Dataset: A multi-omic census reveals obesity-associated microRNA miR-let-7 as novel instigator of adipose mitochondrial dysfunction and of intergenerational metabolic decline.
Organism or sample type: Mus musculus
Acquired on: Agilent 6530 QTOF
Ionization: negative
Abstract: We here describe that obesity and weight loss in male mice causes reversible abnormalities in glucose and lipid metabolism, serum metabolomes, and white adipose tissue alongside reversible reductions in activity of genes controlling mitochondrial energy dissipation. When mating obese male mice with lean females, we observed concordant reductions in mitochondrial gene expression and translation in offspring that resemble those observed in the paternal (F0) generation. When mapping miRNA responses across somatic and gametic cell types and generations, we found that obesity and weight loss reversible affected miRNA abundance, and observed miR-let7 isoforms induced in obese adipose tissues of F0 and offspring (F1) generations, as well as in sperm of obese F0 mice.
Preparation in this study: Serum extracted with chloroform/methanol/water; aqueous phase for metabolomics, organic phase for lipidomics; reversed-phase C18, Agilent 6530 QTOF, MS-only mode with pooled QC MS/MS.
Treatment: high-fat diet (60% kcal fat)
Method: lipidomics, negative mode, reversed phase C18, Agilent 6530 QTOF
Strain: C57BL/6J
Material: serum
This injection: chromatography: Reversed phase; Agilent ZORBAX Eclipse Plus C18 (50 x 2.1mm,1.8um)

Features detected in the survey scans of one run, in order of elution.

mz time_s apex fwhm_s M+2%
288.014 564 1.7e3 3 -
113.071 565 2.5e3 11 -
240.099 565 1.3e3 6 -
909.001 565 1.2e3 3 -
520.967 565 1.5e3 12 -
198.975 565 1.3e3 36 -
529.025 565 1.1e3 6 -
783.020 566 1.2e3 26 -
382.012 566 2.9e3 98 -
309.176 566 1.8e3 5 -
364.974 566 1.3e3 5 -
220.998 567 1.9e3 11 -
482.150 567 1.5e3 116 -
234.974 567 1.3e3 7 -
225.018 567 1.8e3 2 -
423.137 567 1.4e3 5 -
441.251 568 1.2e3 20 -
311.166 568 1.3e3 4 -
489.286 569 1.3e3 9 -
374.993 569 3.3e3 121 -
288.016 569 1.6e3 3 -
307.028 569 1.6e3 9 -
389.290 570 1.7e3 82 -
826.997 570 1.2e3 26 -
227.200 570 1.1e3 31 -
766.727 570 2.7e3 7 30
291.198 570 2.2e3 45 -
101.005 570 1.9e3 3 -
520.963 570 1.4e3 3 -
234.979 570 1.1e3 8 -
159.077 571 2.0e3 5 -
353.204 571 1.8e3 41 -
239.000 571 1.1e3 5 -
796.737 572 1.9e3 8 -
752.710 572 1.5e3 9 -
736.713 572 1.4e3 9 -
155.002 572 2.7e3 31 -
155.028 572 1.7e3 6 -
520.970 572 1.5e3 7 -
724.992 572 1.2e3 5 -
113.071 573 2.3e3 3 -
415.307 573 1.2e3 27 -
217.121 573 2.5e3 5 -
777.009 573 1.5e3 71 -
282.975 573 1.2e3 41 -
390.000 573 1.1e3 4 -
101.000 574 2.0e3 10 -
447.032 574 2.0e3 11 -
449.000 574 2.1e3 55 -
219.006 574 1.6e3 6 -
160.058 574 1.2e3 29 -
225.996 575 1.3e3 25 -
611.310 575 1.6e3 104 -
401.134 575 1.3e3 25 -
303.002 575 1.3e3 6 -
337.232 575 1.2e3 8 -
358.998 576 2.3e3 143 -
340.125 576 1.5e3 11 -
113.071 576 2.4e3 2 -
220.999 576 2.0e3 41 -
225.018 576 1.6e3 5 -
288.014 576 1.5e3 4 -
745.000 576 1.3e3 44 -
523.004 576 1.3e3 4 -
233.029 576 1.3e3 12 -
159.109 576 1.2e3 14 -
764.711 577 1.1e3 6 -
341.111 577 2.0e3 23 -
423.133 577 1.6e3 22 -
225.995 578 1.1e3 7 -
297.082 578 1.8e3 24 -
202.031 578 1.4e3 5 -
301.007 578 1.1e3 4 -
311.173 578 1.1e3 6 -
421.159 579 1.8e3 25 -
195.078 579 1.2e3 5 -
217.122 580 2.6e3 2 -
485.007 580 2.2e3 38 -
389.027 580 1.5e3 51 -
179.057 580 1.5e3 25 -
138.020 580 1.4e3 96 -
234.976 580 1.3e3 39 -
775.606 581 1.1e3 4 -
438.969 581 1.7e3 49 -
337.229 581 1.4e3 15 -
465.014 581 1.2e3 38 -
447.031 582 2.1e3 4 -
253.031 582 2.0e3 23 -
390.004 582 1.1e3 13 -
448.999 583 2.4e3 7 -
309.172 583 1.9e3 5 -
146.971 583 1.5e3 38 -
274.963 583 1.3e3 43 -
397.229 583 1.3e3 6 -
471.029 584 1.4e3 12 -
403.119 584 1.4e3 28 -
142.115 584 1.2e3 5 -
179.055 585 1.7e3 6 -
301.006 585 1.3e3 2 -
472.005 585 1.1e3 16 -
441.253 585 1.1e3 17 -
489.281 585 1.5e3 17 -
240.097 585 1.3e3 28 -
766.727 586 2.4e3 7 -
101.002 586 2.2e3 15 -
223.141 586 3.2e3 6 -
225.017 586 2.0e3 4 -
253.032 586 1.9e3 18 -
811.755 586 1.3e3 8 -
864.728 586 1.2e3 3 -
155.003 587 2.7e3 10 -
100.999 587 2.4e3 4 -
202.032 587 1.6e3 9 -
364.976 587 1.4e3 16 -
160.060 587 1.2e3 6 -
531.002 587 2.2e3 145 -
367.006 587 1.2e3 3 -
810.752 588 2.1e3 9 -
750.733 588 1.8e3 7 -
121.031 589 2.0e3 49 -
454.119 589 1.3e3 10 -
384.933 589 1.3e3 3 -
983.008 590 2.9e3 6 -
113.072 590 2.9e3 26 -
1647.987 590 2.3e3 3 -
520.965 590 1.8e3 17 -
792.859 590 1.7e3 3 -
656.884 590 1.6e3 4 -
826.994 590 1.3e3 25 -
1037.006 590 1.3e3 37 -
965.996 590 1.2e3 34 -
928.831 590 1.1e3 4 -
805.987 590 3.2e3 8 -
233.029 590 1.9e3 15 -
238.998 590 1.4e3 14 -
553.025 590 1.1e3 14 -
240.980 591 1.7e3 15 -
219.006 591 1.7e3 45 -
182.990 591 1.4e3 31 -
375.179 592 1.4e3 29 -
489.288 592 1.4e3 10 -
687.005 592 1.4e3 55 -
225.020 593 1.9e3 9 -
134.046 593 1.2e3 43 -
288.016 594 2.0e3 4 -
179.058 594 2.0e3 53 -
337.234 594 1.5e3 3 -
403.121 594 1.2e3 14 -
321.002 594 2.9e3 23 -
238.994 594 1.6e3 4 -
340.124 594 1.6e3 23 -
101.019 594 1.4e3 10 -
471.032 594 1.2e3 7 -
240.101 594 1.1e3 3 -
783.019 595 1.4e3 9 -
383.173 595 1.3e3 20 -
240.977 595 1.2e3 3 -
390.001 596 1.4e3 11 -
155.029 597 1.5e3 16 -
356.967 597 1.3e3 15 -
160.059 597 1.2e3 12 -
430.155 597 1.3e3 20 -
202.034 598 1.2e3 5 -
277.184 598 2.0e3 67 -
159.076 599 2.0e3 10 -
421.156 599 1.7e3 7 -
605.001 599 1.6e3 20 -
341.110 600 2.1e3 57 -
397.224 600 1.3e3 9 -
303.000 600 1.2e3 49 -
449.003 600 2.2e3 29 -
396.987 600 1.1e3 11 -
352.212 601 1.6e3 57 -
663.023 601 1.2e3 8 -
792.026 601 1.2e3 79 -
283.032 601 3.1e3 26 -
297.082 601 1.7e3 13 -
311.168 601 1.4e3 22 -
780.741 601 1.2e3 8 -
150.998 601 1.2e3 5 -
341.114 602 1.9e3 5 -
197.963 602 1.7e3 103 -
472.007 602 1.3e3 15 -
383.176 602 1.2e3 9 -
487.309 602 1.2e3 5 -
704.007 602 1.1e3 84 -
447.030 603 2.1e3 20 -
238.997 603 1.3e3 7 -
212.102 603 1.1e3 9 -
347.148 604 1.2e3 11 -
523.001 604 1.7e3 36 -
456.996 605 3.3e3 303 -
401.135 605 1.3e3 10 -
1020.890 605 1.9e3 7 -
225.019 605 1.7e3 6 -
1080.927 605 1.3e3 6 -
142.118 606 1.3e3 4 -
471.032 606 1.2e3 3 -
605.006 606 1.4e3 11 -
499.168 606 1.3e3 49 -
240.097 607 1.6e3 11 -
949.005 607 1.2e3 55 -
375.183 607 1.3e3 6 -
379.088 607 1.3e3 9 -
464.141 607 1.2e3 4 -
374.995 608 3.3e3 129 -
276.992 608 2.9e3 92 -
353.202 608 1.7e3 2 -
309.176 608 2.0e3 4 -
523.006 608 1.5e3 4 -
181.070 608 1.3e3 26 -
364.977 609 1.6e3 31 -
520.906 609 1.2e3 4 -
529.016 609 1.1e3 12 -
297.083 609 1.6e3 4 -
1046.907 609 1.4e3 6 -
352.215 609 1.3e3 8 -
613.005 610 2.4e3 174 -
376.104 610 1.8e3 6 -
203.029 610 1.7e3 29 -
309.172 610 1.9e3 13 -
325.183 610 1.3e3 86 -
482.151 611 1.8e3 84 -
217.122 611 2.8e3 24 -
101.000 611 2.3e3 10 -
421.157 611 1.8e3 30 -
766.981 611 1.4e3 41 -
724.997 612 1.6e3 45 -
337.225 612 1.2e3 6 -
155.006 612 2.8e3 6 -
340.124 612 1.5e3 18 -
311.172 612 1.3e3 5 -
221.000 613 1.9e3 8 -
499.034 613 1.6e3 51 -
98.941 613 1.6e3 48 -
198.975 613 1.5e3 45 -
471.029 613 1.3e3 22 -
581.028 613 1.3e3 17 -
1037.002 613 1.2e3 10 -
277.183 614 1.9e3 3 -
383.173 614 1.4e3 18 -
745.007 614 1.2e3 20 -
195.085 614 1.2e3 4 -
794.758 614 1.8e3 9 -
423.136 614 1.3e3 5 -
297.080 615 1.6e3 3 -
454.118 615 1.4e3 60 -
381.226 615 1.3e3 31 -
838.785 615 1.2e3 8 -
958.970 615 1.1e3 56 -
440.999 615 1.9e3 51 -
155.001 616 3.1e3 29 -
159.077 616 2.2e3 8 -
365.030 616 2.1e3 92 -
375.180 616 1.3e3 9 -
288.016 616 1.7e3 3 -
288.012 617 1.9e3 6 -
192.959 617 1.3e3 72 -
449.007 617 1.7e3 4 -
523.004 617 1.7e3 19 -
209.004 618 2.8e3 192 -
121.031 618 2.0e3 34 -
892.832 618 1.5e3 7 -
529.026 618 1.3e3 4 -
663.012 618 1.2e3 15 -
772.992 619 1.1e3 7 -
202.034 619 1.1e3 3 -
447.032 619 2.1e3 5 -
301.007 619 1.4e3 9 -
142.118 619 1.4e3 2 -
581.033 620 1.4e3 10 -
146.971 620 1.3e3 9 -
233.032 621 1.2e3 7 -
469.203 621 1.2e3 3 -
276.993 622 2.5e3 76 -
389.290 622 1.8e3 90 -
745.003 622 1.3e3 6 -
415.306 622 1.3e3 69 -
520.968 622 1.9e3 26 -
602.972 622 1.6e3 4 -
150.999 622 1.5e3 31 -
181.072 622 1.4e3 5 -
239.000 622 1.2e3 4 -
217.122 623 2.6e3 3 -
827.000 623 1.3e3 10 -
301.012 623 1.2e3 5 -
113.072 623 2.5e3 14 -
282.975 623 1.7e3 16 -
383.176 624 1.4e3 4 -
337.227 625 1.1e3 12 -
195.086 625 1.3e3 7 -
283.031 626 3.3e3 33 -
356.966 626 1.6e3 41 -
319.229 626 1.2e3 73 -
253.032 626 2.1e3 28 -
389.028 626 1.8e3 37 -
212.098 626 1.2e3 18 -
155.001 627 2.7e3 5 -
225.020 627 1.9e3 6 -
337.229 627 1.4e3 28 -
375.179 627 1.3e3 8 -
1108.945 627 1.2e3 10 -
142.117 628 1.4e3 4 -
605.007 628 1.3e3 7 -
529.020 628 1.3e3 6 -
1048.924 628 1.7e3 8 50
113.990 628 1.6e3 43 -
385.002 628 1.2e3 32 -
160.059 628 1.2e3 45 -
240.097 629 1.6e3 21 -
202.031 629 1.6e3 5 -
155.028 629 1.5e3 5 -
511.017 629 1.4e3 43 -
464.136 629 1.2e3 24 -
686.999 630 1.5e3 13 -
906.846 630 1.3e3 10 -
793.007 630 1.1e3 7 -
238.997 630 1.5e3 8 -
100.999 631 2.2e3 13 -
101.019 631 1.6e3 10 -
169.060 631 1.2e3 17 -
383.012 631 1.2e3 71 -
1074.944 631 1.1e3 10 -
225.020 632 1.9e3 7 -
401.135 632 1.3e3 21 -
396.988 632 1.2e3 24 -
454.115 632 1.2e3 3 -
423.135 632 1.3e3 8 -
483.139 632 1.2e3 26 -
456.019 632 1.2e3 12 -
307.028 633 1.9e3 84 -
663.018 633 1.2e3 14 -
528.448 633 1.2e3 35 -
365.030 633 2.3e3 27 -
581.034 633 1.5e3 18 -
353.203 633 1.5e3 4 -
233.030 633 1.1e3 7 -
181.070 634 1.4e3 22 -
282.975 634 1.3e3 14 -
447.025 634 2.2e3 15 -
130.945 634 1.2e3 67 -
417.036 635 2.4e3 124 -
440.996 635 1.7e3 23 -
203.027 635 1.6e3 8 -
217.122 635 2.5e3 12 -
101.003 635 2.1e3 4 -
155.028 635 1.6e3 4 -
478.990 635 1.6e3 95 -
529.020 635 1.3e3 9 -
212.096 635 1.1e3 17 -
269.245 636 1.2e3 13 -
219.006 636 1.7e3 19 -
403.118 636 1.4e3 18 -
553.028 636 1.2e3 12 -
775.611 637 3.6e3 19 -
155.001 637 2.8e3 7 -
581.027 637 1.4e3 5 -
300.010 637 3.6e3 305 -
449.005 637 1.9e3 15 -
520.969 637 1.8e3 9 -
340.126 637 1.4e3 7 -
302.998 637 1.2e3 8 -
663.032 637 1.1e3 6 -
465.014 638 1.4e3 52 -
101.000 638 2.3e3 9 -
745.010 638 1.2e3 18 -
225.996 639 1.6e3 63 -
225.024 639 1.5e3 6 -
203.101 639 1.2e3 18 -
308.002 639 1.1e3 30 -
113.072 639 2.7e3 38 -
983.007 639 2.5e3 10 -
233.029 639 2.1e3 4 -
520.907 639 2.0e3 4 -
520.963 639 1.8e3 9 -
656.884 639 1.8e3 3 -
792.858 639 1.6e3 4 -
1040.035 639 1.5e3 2 -
605.000 639 1.5e3 30 -
766.982 639 1.5e3 60 -
965.993 639 1.3e3 14 -
1062.008 639 1.2e3 10 -
611.012 639 1.2e3 4 -
478.988 640 1.6e3 4 -
441.001 640 1.5e3 7 -
472.006 640 1.5e3 38 -
288.013 640 2.2e3 9 -
827.001 640 1.1e3 29 -
239.001 640 1.1e3 7 -
920.865 641 1.7e3 11 -
383.010 641 1.2e3 20 -
777.613 641 1.2e3 22 -
174.002 642 1.9e3 136 -
179.058 642 1.3e3 9 -
554.005 642 1.2e3 8 -
234.975 642 1.1e3 7 -
240.979 642 1.6e3 46 -
307.999 642 1.3e3 3 -
283.032 643 3.6e3 25 -
203.031 643 1.7e3 2 -
